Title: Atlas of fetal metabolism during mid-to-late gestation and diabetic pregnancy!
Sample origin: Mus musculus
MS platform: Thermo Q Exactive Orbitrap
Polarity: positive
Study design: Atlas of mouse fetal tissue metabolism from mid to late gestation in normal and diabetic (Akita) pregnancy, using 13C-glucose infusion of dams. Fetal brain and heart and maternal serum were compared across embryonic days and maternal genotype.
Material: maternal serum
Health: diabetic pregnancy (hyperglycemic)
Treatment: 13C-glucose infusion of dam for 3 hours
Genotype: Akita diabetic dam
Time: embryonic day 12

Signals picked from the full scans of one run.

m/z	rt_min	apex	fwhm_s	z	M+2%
217.0226	13.60	8.9e3	136	-	-
399.8894	13.60	7.0e3	144	-	-
186.1064	13.60	6.8e3	161	-	-
334.9112	13.60	6.3e3	35	-	-
149.0594	13.60	5.3e3	35	-	-
331.0009	13.60	4.6e3	25	-	-
176.9611	13.66	1.4e4	160	-	-
278.9022	13.66	5.9e3	42	-	-
401.8861	13.66	5.4e3	35	-	-
157.0797	13.66	5.0e3	94	-	-
161.0917	13.66	4.8e3	53	-	-
181.0895	13.66	4.4e3	28	-	-
104.0592	13.78	5.1e3	46	-	-
171.1201	13.78	4.6e3	81	-	-
257.9319	13.84	4.0e5	21	-	-
262.8873	13.84	1.4e5	21	-	-
315.0786	13.84	1.3e5	70	1	-
274.9584	13.84	1.2e5	21	-	-
279.9138	13.84	7.4e4	21	-	-
284.8691	13.84	7.1e4	21	-	-
434.8904	13.84	6.2e4	18	-	-
212.1277	13.84	3.9e4	112	-	-
212.1748	13.84	3.2e4	39	-	-
417.8637	13.84	2.7e4	18	-	-
439.8460	13.84	2.0e4	18	-	-
325.8955	13.84	1.7e4	21	-	-
306.8509	13.84	1.7e4	25	-	-
230.9896	13.84	1.5e4	101	-	-
300.8429	13.84	1.4e4	21	-	-
278.8612	13.84	1.2e4	18	-	-
136.0424	13.84	1.1e4	143	-	-
490.8916	13.84	1.0e4	14	-	-
469.0191	13.84	1.0e4	18	-	-
473.9743	13.84	9.4e3	14	-	-
173.1165	13.84	9.4e3	210	-	-
171.1721	13.84	6.2e3	57	-	-
330.2012	13.84	4.1e3	25	-	-
495.8463	13.90	9.3e3	18	-	-
145.1080	13.90	7.4e3	21	-	-
104.0426	13.90	7.2e3	77	-	-
118.0514	13.90	6.8e3	70	-	-
337.9189	13.90	6.3e3	14	-	-
134.0445	13.90	5.0e3	60	-	-
181.1218	13.90	5.0e3	28	-	-
145.0492	13.90	4.5e3	39	-	-
148.0600	13.96	9.2e3	210	-	-
262.1428	13.96	6.7e3	189	-	-
165.1131	13.96	5.6e3	169	-	-
300.2005	13.96	5.1e3	88	-	-
337.8979	14.01	2.9e5	17	-	-
354.9244	14.01	2.0e5	17	-	-
342.8532	14.01	8.3e4	17	-	-
359.8797	14.01	8.2e4	17	-	-
364.8351	14.01	7.0e4	17	-	-
76.0398	14.01	5.0e4	192	-	-
293.0968	14.01	4.8e4	32	-	-
315.1571	14.01	2.9e4	164	-	-
386.8169	14.01	2.2e4	17	-	-
142.0859	14.01	1.3e4	246	-	-
474.8698	14.01	9.7e3	14	-	-
380.8090	14.01	9.6e3	14	-	-
342.2008	14.01	7.4e3	123	-	-
187.0960	14.01	6.3e3	189	-	-
251.0689	14.01	5.8e3	63	-	-
129.0657	14.01	5.7e3	25	-	-
197.1531	14.01	5.2e3	84	-	-
200.1639	14.01	4.9e3	182	-	-
91.0538	14.01	4.8e3	49	-	-
212.0838	14.07	3.1e4	250	-	-
358.8273	14.07	7.3e3	14	-	-
244.1170	14.07	7.0e3	196	-	-
163.0749	14.07	4.6e3	25	-	-
271.2259	14.07	4.3e3	42	-	-
105.0741	14.13	2.1e4	202	-	-
212.0522	14.13	1.2e4	49	-	-
212.1079	14.13	1.1e4	216	-	-
212.1368	14.13	9.4e3	21	-	-
289.0476	14.13	9.3e3	17	-	-
104.0823	14.13	5.8e3	98	-	-
220.1770	14.13	5.2e3	105	-	-
212.0154	14.19	2.2e4	42	-	-
382.1991	14.19	6.5e3	126	-	-
150.1121	14.25	1.1e4	250	-	-
117.1386	14.25	6.1e3	158	-	-
242.1572	14.25	5.1e3	42	-	-
118.1202	14.25	5.0e3	45	-	-
354.0345	14.30	1.0e4	199	-	-
309.1645	14.30	6.1e3	81	-	-
199.9970	14.30	5.7e3	130	-	-
161.1280	14.30	5.4e3	42	-	-
196.1174	14.30	5.2e3	28	-	-
272.0319	14.30	4.8e3	17	-	-
212.0127	14.37	3.7e4	126	-	-
149.0594	14.42	5.7e3	42	-	-
188.0913	14.42	5.7e3	99	-	-
236.1120	14.42	4.7e3	80	-	-
142.9477	14.47	1.0e5	213	-	-
220.9246	14.47	3.4e4	199	-	-
157.0855	14.47	6.8e3	200	-	-
177.1481	14.47	5.1e3	14	-	-
264.1583	14.47	4.8e3	98	-	-
136.0212	14.54	4.3e4	35	-	-
278.9021	14.54	5.9e3	95	-	-
279.0923	14.54	5.2e3	46	-	-
262.1228	14.54	4.8e3	28	-	-
161.0916	14.54	4.5e3	42	-	-
277.0938	14.59	9.0e3	162	-	-
262.9060	14.59	6.3e3	172	-	-
118.1002	14.59	6.2e3	129	-	-
212.0674	14.59	5.4e3	25	-	-
212.1199	14.59	4.9e3	25	-	-
239.1482	14.59	4.9e3	109	-	-
376.8902	14.59	4.3e3	35	-	-
308.9985	14.65	7.0e3	88	-	-
148.0964	14.65	6.9e3	203	-	-
251.9925	14.65	4.8e3	74	-	-
370.9806	14.71	2.4e4	137	-	-
141.1131	14.71	1.4e4	253	-	-
332.0528	14.71	1.0e4	164	-	-
427.9306	14.71	8.6e3	130	-	-
414.8752	14.71	6.9e3	102	-	-
348.9770	14.71	5.9e3	56	-	-
151.0862	14.71	4.2e3	14	-	-
257.1518	14.77	1.9e4	66	-	-
158.9216	14.77	1.5e4	196	-	-
218.9355	14.77	7.6e3	182	-	-
150.0262	14.77	5.8e3	137	-	-
187.1324	14.77	4.7e3	102	-	-
257.1678	14.83	8.1e3	206	-	-
274.1751	14.83	6.5e3	91	-	-
229.1537	14.83	5.6e3	140	-	-
212.0861	14.88	2.7e4	198	-	-
313.9327	14.88	6.3e3	101	-	-
181.1218	14.88	4.8e3	32	-	-
352.9701	14.95	8.4e3	116	-	-
347.9800	14.95	8.4e3	105	-	-
167.1062	14.95	7.1e3	210	-	-
275.9423	14.95	6.1e3	113	-	-
253.9663	14.95	5.7e3	77	-	-
166.0971	14.95	5.2e3	95	-	-
171.0532	14.95	4.5e3	49	-	-
241.1538	15.00	3.5e4	396	-	-
378.8991	15.00	3.1e4	119	1	-
251.9773	15.00	2.9e4	151	-	-
432.8859	15.00	1.6e4	109	-	-
313.9537	15.00	9.5e3	112	-	-
377.9235	15.00	7.5e3	116	-	-
177.0542	15.00	7.3e3	206	-	-
224.1276	15.00	6.2e3	189	-	-
447.9238	15.00	5.5e3	46	-	-
216.1226	15.00	5.3e3	112	-	-
240.1699	15.00	4.3e3	21	-	-
212.1253	15.06	2.8e4	46	-	-
257.1518	15.06	2.3e4	53	-	-
311.9437	15.06	1.4e4	112	-	-
284.1958	15.06	1.2e4	158	-	-
331.9430	15.06	1.1e4	134	-	-
196.1173	15.06	4.6e3	32	-	-
143.0699	15.06	4.5e3	77	-	-
199.9894	15.06	4.4e3	21	-	-
198.0004	15.13	4.2e4	158	-	-
375.9359	15.13	3.8e4	130	1	-
280.9826	15.13	9.7e3	123	-	-
199.9795	15.13	7.8e3	144	-	-
390.8755	15.13	7.8e3	91	-	-
355.9434	15.13	7.7e3	144	-	-
299.9558	15.13	4.9e3	56	-	-
119.0854	15.13	4.0e3	35	-	-
213.0936	15.18	1.8e4	74	-	-
212.1354	15.18	1.2e4	46	-	-
117.0699	15.18	9.2e3	210	-	-
352.9195	15.18	7.4e3	105	-	-
367.9100	15.18	5.9e3	95	-	-
335.9435	15.18	5.6e3	49	-	-
436.8570	15.18	5.6e3	74	-	-
347.9647	15.18	5.3e3	88	-	-
471.8816	15.18	4.8e3	35	-	-
346.9807	15.24	4.9e4	109	-	-
136.0212	15.24	4.5e4	46	-	-
274.9931	15.24	3.8e4	144	-	-
212.0615	15.24	3.5e4	113	-	-
212.1773	15.24	3.3e4	25	-	-
174.0005	15.24	2.1e4	141	-	-
212.0095	15.24	2.1e4	21	-	-
269.0037	15.24	1.6e4	123	-	-
256.9826	15.24	1.3e4	140	-	-
275.9771	15.24	1.1e4	123	-	-
240.0471	15.24	1.1e4	162	-	-
434.8651	15.24	7.9e3	102	-	-
173.0804	15.24	7.3e3	210	-	-
102.0131	15.24	6.8e3	140	-	-
118.0725	15.24	5.7e3	112	-	-
216.1589	15.24	5.5e3	101	-	-
204.1590	15.24	4.9e3	35	-	-
197.0164	15.30	8.4e4	148	-	-
351.9360	15.30	5.7e4	116	1	-
297.9591	15.30	4.8e4	148	-	-
250.9933	15.30	4.0e4	137	-	-
261.1200	15.30	3.9e4	216	1	-
233.9669	15.30	2.2e4	130	-	-
216.0473	15.30	1.3e4	133	-	-
195.9766	15.30	7.7e3	162	-	-
223.9792	15.30	7.3e3	126	-	-
155.9897	15.30	7.1e3	126	-	-
275.9555	15.30	6.3e3	56	-	-
541.0414	15.30	6.1e3	74	-	-
390.0113	15.30	5.7e3	63	-	-
104.0591	15.30	4.8e3	25	-	-
232.1173	15.30	4.5e3	28	-	-
193.0943	15.36	8.9e4	123	1	-
209.0682	15.36	4.7e4	109	-	-
452.8789	15.36	2.6e4	113	1	-
373.9437	15.36	2.1e4	123	-	-
277.9565	15.36	1.7e4	127	-	-
257.9665	15.36	1.1e4	123	-	-
252.0481	15.36	7.3e3	123	-	-
334.9598	15.36	6.8e3	105	-	-
118.0514	15.36	5.8e3	67	-	-
173.0165	15.42	1.7e4	137	-	-
294.0241	15.42	1.1e4	119	-	-
450.0089	15.42	7.3e3	106	-	-
298.9584	15.42	6.1e3	109	-	-
180.0023	15.42	5.9e3	81	-	-
572.8242	15.42	5.1e3	35	-	-
454.8674	15.47	1.6e4	112	-	-
221.0162	15.47	1.5e4	144	-	-
545.9966	15.47	1.2e4	109	-	-
156.0023	15.47	9.3e3	88	-	-
203.0713	15.47	5.7e3	70	-	-
163.0748	15.47	5.4e3	91	-	-
264.1583	15.47	5.2e3	49	-	-
394.9667	15.47	4.9e3	56	-	-
585.9886	15.47	4.8e3	42	-	-
193.1429	15.47	4.7e3	60	-	-
274.9429	15.53	2.3e4	126	-	-
164.0914	15.53	1.7e4	246	-	-
120.0235	15.53	1.2e4	147	-	-
212.0727	15.53	8.5e3	53	-	-
496.8683	15.53	6.3e3	81	-	-
289.9330	15.53	5.7e3	81	-	-
180.1013	15.53	5.1e3	109	-	-
552.8328	15.53	5.0e3	60	-	-
273.9591	15.59	7.1e4	126	-	-
418.8915	15.59	4.2e4	116	1	-
203.0521	15.59	2.0e4	137	-	-
536.8608	15.59	1.1e4	105	-	-
538.8372	15.59	8.7e3	92	-	-
235.9769	15.59	6.9e3	109	-	-
279.0922	15.59	4.4e3	32	-	-
274.2728	15.59	4.1e3	31	-	-
234.0763	15.65	4.1e5	248	-	-
250.0500	15.65	8.3e4	133	-	-
374.9019	15.65	5.2e4	116	1	-
202.0680	15.65	3.8e4	126	-	-
300.9215	15.65	1.7e4	102	-	-
212.1147	15.65	9.9e3	78	-	-
212.0776	15.65	9.5e3	192	-	-
208.0884	15.65	6.4e3	95	-	-
316.9900	15.65	6.3e3	99	-	-
185.1532	15.65	6.2e3	189	-	-
198.1118	15.65	5.3e3	53	-	-
335.1563	15.65	5.2e3	99	-	-
236.1118	15.65	5.0e3	67	-	-
344.8914	15.65	4.9e3	32	-	-
300.2004	15.65	4.9e3	81	-	-
188.0912	15.65	4.6e3	49	-	-
91.0539	15.65	4.3e3	56	-	-
161.0916	15.65	4.0e3	35	-	-
162.0702	15.71	1.3e4	147	-	-
118.1002	15.71	5.9e3	49	-	-
95.0606	15.71	5.1e3	102	-	-
445.1631	15.71	4.9e3	98	-	-
143.0392	15.77	1.5e5	172	1	-
219.9821	15.77	4.6e4	126	-	-
126.0524	15.77	2.0e4	67	-	-
145.0184	15.77	1.2e4	122	-	-
476.8503	15.77	1.0e4	116	-	-
222.9455	15.77	8.9e3	119	-	-
522.8214	15.77	7.4e3	49	-	-
278.9268	15.77	7.2e3	32	-	-
376.8893	15.77	6.5e3	49	-	-
462.8807	15.77	5.8e3	102	-	-
331.0007	15.77	5.1e3	56	-	-
195.9823	15.82	3.4e4	109	-	-
212.0861	15.82	2.8e4	39	-	-
438.8386	15.82	1.5e4	92	-	-
242.9063	15.82	1.3e4	133	-	-
215.0758	15.82	1.0e4	175	-	-
178.9682	15.82	9.4e3	91	-	-
140.9587	15.82	8.6e3	186	-	-
240.9175	15.82	6.7e3	88	-	-
251.0535	15.82	6.1e3	105	-	-
356.8881	15.82	5.4e3	53	-	-
398.8727	15.82	4.3e3	35	-	-
216.1224	15.82	4.2e3	28	-	-
119.0395	15.89	7.4e4	151	-	-
212.1743	15.89	2.2e4	39	-	-
378.8727	15.89	1.6e4	46	-	-
78.9561	15.89	1.0e4	150	-	-
257.0614	15.89	4.4e3	21	-	-
122.0963	15.89	4.3e3	24	-	-
196.9663	15.94	1.3e4	116	-	-
160.9009	15.94	7.9e3	119	-	-
272.0319	15.94	5.1e3	92	-	-
422.8628	16.00	2.3e4	74	-	-
257.1517	16.00	1.5e4	28	-	-
180.9034	16.00	1.3e4	144	-	-
458.8840	16.00	1.1e4	60	-	-
156.9450	16.00	4.8e3	25	-	-
242.8773	16.00	4.8e3	24	-	-
200.9315	16.00	4.5e3	46	-	-
256.0579	16.06	5.4e4	169	-	-
296.9249	16.06	3.9e4	84	-	-
340.9144	16.06	3.2e4	70	-	-
266.9137	16.06	1.1e4	59	-	-
142.0261	16.06	1.1e4	56	-	-
462.8558	16.06	1.0e4	39	-	-
225.9665	16.06	8.5e3	42	-	-
218.0417	16.06	7.9e3	70	-	-
544.8020	16.06	7.3e3	35	-	-
462.1446	16.06	7.0e3	203	-	-
220.8956	16.06	5.2e3	28	-	-
144.9270	16.12	1.6e5	46	-	-
164.9296	16.12	9.1e4	60	-	-
362.8962	16.12	2.7e4	42	-	-
406.8859	16.12	2.4e4	39	-	-
159.9952	16.12	1.5e4	53	-	-
524.8555	16.12	1.5e4	35	-	-
262.9371	16.12	1.3e4	46	-	-
528.8272	16.12	1.2e4	39	-	-
384.9038	16.12	1.2e4	66	-	-
306.9271	16.12	1.1e4	46	-	-
146.9251	16.12	1.1e4	46	-	-
188.0266	16.12	1.0e4	46	-	-
310.9109	16.12	9.2e3	35	-	-
228.9091	16.12	6.7e3	24	-	-
200.8933	16.12	5.4e3	25	-	-
184.9194	16.18	6.6e4	39	-	-
186.9113	16.18	4.0e4	42	-	-
218.9480	16.18	3.8e4	49	-	-
250.8907	16.18	3.6e4	32	-	-
212.0105	16.18	2.3e4	42	-	-
212.0581	16.18	1.7e4	53	-	-
362.0216	16.18	1.6e4	42	-	-
340.0398	16.18	1.5e4	52	-	-
204.9220	16.18	1.5e4	35	-	-
328.9086	16.18	1.4e4	28	-	-
384.8781	16.18	1.1e4	21	-	-
608.8373	16.18	9.2e3	28	-	-
258.9790	16.18	8.8e3	193	-	-
248.9113	16.18	8.6e3	32	-	-
424.0217	16.18	8.2e3	39	-	-
246.9221	16.18	7.3e3	56	-	-
300.9089	16.18	6.9e3	28	-	-
290.9090	16.18	6.3e3	21	-	-
202.9329	16.18	5.7e3	28	-	-
226.9036	16.23	3.5e4	32	-	-
266.8959	16.23	2.2e4	17	-	-
184.9607	16.23	2.0e4	48	-	-
334.8724	16.23	2.0e4	17	-	-
284.9190	16.23	1.6e4	28	-	-
306.9007	16.23	1.3e4	14	-	-
213.0934	16.23	1.3e4	21	-	-
402.0140	16.23	1.2e4	32	-	-
542.8549	16.23	1.2e4	14	-	-
396.8725	16.23	1.1e4	17	-	-
270.8931	16.23	1.1e4	21	-	-
163.0289	16.23	1.0e4	91	-	-
596.8325	16.23	9.9e3	14	-	-
356.8542	16.23	9.8e3	21	-	-
512.8499	16.23	9.4e3	17	-	-
331.9303	16.23	7.3e3	17	-	-
692.8198	16.23	5.9e3	17	-	-
612.8100	16.23	5.9e3	21	-	-
216.0658	16.29	1.0e4	206	-	-
122.0599	16.35	7.8e3	213	-	-
146.1171	16.35	6.9e3	196	-	-
118.1202	16.35	5.4e3	42	-	-
149.0593	16.35	5.4e3	84	-	-
142.0051	16.40	3.4e4	62	-	-
130.9567	16.46	1.4e5	20	-	-
180.9633	16.52	4.1e4	53	-	-
105.0423	16.57	3.6e5	13	-	-
128.9415	16.57	9.9e4	32	-	-
140.9709	16.57	8.5e4	74	-	-
136.0211	16.57	6.4e4	159	-	-
391.2826	16.57	3.7e4	403	-	-
168.9685	16.63	4.2e5	22	-	-
128.9733	16.63	2.4e5	19	-	-
128.9469	16.63	2.0e5	25	-	-
234.9548	16.63	1.9e5	22	-	-
780.7991	16.63	1.6e5	19	-	-
234.9286	16.63	1.4e5	19	-	-
296.9705	16.63	1.1e5	22	-	-
168.9355	16.63	9.8e4	25	-	-
948.7626	16.63	9.7e4	16	-	-
274.9569	16.63	9.2e4	22	-	-
770.3098	16.63	9.0e4	19	-	-
168.9153	16.63	9.0e4	22	-	-
318.9588	16.63	8.2e4	19	-	-
